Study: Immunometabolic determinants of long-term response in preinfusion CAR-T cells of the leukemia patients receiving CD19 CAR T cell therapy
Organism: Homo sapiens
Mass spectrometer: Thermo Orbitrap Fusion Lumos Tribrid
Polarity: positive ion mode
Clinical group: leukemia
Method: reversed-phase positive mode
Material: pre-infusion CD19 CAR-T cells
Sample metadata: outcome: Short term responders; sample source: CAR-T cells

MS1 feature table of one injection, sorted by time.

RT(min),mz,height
13.29,113.0344,4.0e5
13.29,130.0498,3.6e5
13.30,128.9507,8.7e5
13.32,114.0549,4.0e5
13.33,129.0658,4.1e5
13.33,125.0363,3.6e5
13.36,111.0552,3.2e5
13.36,137.0708,1.5e5
13.38,130.0498,3.9e5
13.38,113.0345,3.6e5
13.40,114.0549,4.2e5
13.41,127.0390,3.7e5
13.41,131.0523,2.7e5
13.42,115.0865,4.5e5
13.43,137.1324,5.2e5
13.47,114.0548,4.0e5
13.49,186.9564,1.0e6
13.51,130.0498,4.8e5
13.55,130.0079,5.6e5
13.56,463.1474,1.9e5
13.57,128.9507,7.8e5
13.59,114.0549,4.1e5
13.63,130.0498,4.8e5
13.65,130.0079,5.9e5
13.65,113.0345,4.6e5
13.66,110.0600,1.9e5
13.68,149.0234,1.5e5
13.69,113.0344,5.1e5
13.69,126.0549,4.4e5
13.69,114.0549,4.3e5
13.70,137.1324,6.5e5
13.70,462.1467,4.1e5
13.70,120.0236,3.7e5
13.70,131.0523,3.2e5
13.71,150.0142,1.6e5
13.72,125.9862,5.3e5
13.74,113.1072,5.4e5
13.74,124.0393,5.3e5
13.74,125.0363,4.6e5
13.74,132.0655,3.8e5
13.76,139.9821,1.1e6
13.77,130.9664,5.8e5
13.78,113.1072,5.4e5
13.78,130.0498,5.1e5
13.79,125.0363,4.8e5
13.79,139.0501,3.1e5
13.79,144.0656,2.6e5
13.80,200.9723,4.2e5
13.82,130.0498,5.5e5
13.82,132.0035,2.2e5
13.82,473.4413,1.9e5
13.83,137.1324,7.1e5
13.83,136.0215,1.7e5
13.84,159.9691,6.2e5
13.84,114.0549,4.9e5
13.85,197.1536,2.8e5
13.86,115.0865,4.7e5
13.86,129.0658,4.6e5
13.86,125.0363,4.4e5
13.86,178.2858,2.1e5
13.86,126.1365,2.0e5
13.87,113.0345,5.3e5
13.90,124.0393,5.6e5
13.90,130.0079,5.4e5
13.90,137.0709,1.6e5
13.92,182.9619,1.5e5
13.93,244.2456,2.3e5
13.93,169.0607,1.6e5
13.94,113.0345,5.5e5
13.95,137.1324,7.6e5
13.95,163.1481,2.3e5
13.95,130.0078,4.7e5
13.96,130.0498,5.5e5
13.96,129.0658,4.6e5
13.96,112.0392,1.8e5
13.96,120.0556,1.8e5
14.00,130.0079,4.9e5
14.00,170.0811,4.2e5
14.00,139.0501,3.1e5
14.01,389.1118,6.0e5
14.01,130.0498,5.3e5
14.01,125.9862,5.2e5
14.01,142.0499,1.9e5
14.01,137.0708,1.8e5
14.03,193.1224,1.6e5
14.05,139.9632,2.0e5
14.06,520.1394,4.3e5
14.07,137.0593,2.3e5
14.08,137.1324,8.0e5
14.08,171.0764,3.7e5
14.09,115.0865,4.9e5
14.09,114.0549,4.7e5
14.09,120.0236,2.9e5
14.09,113.0596,2.2e5
14.10,199.1693,8.0e5
14.10,124.0393,5.4e5
14.10,125.0363,4.5e5
14.11,183.0765,1.6e5
14.13,178.2838,2.5e5
14.14,135.9453,5.2e5
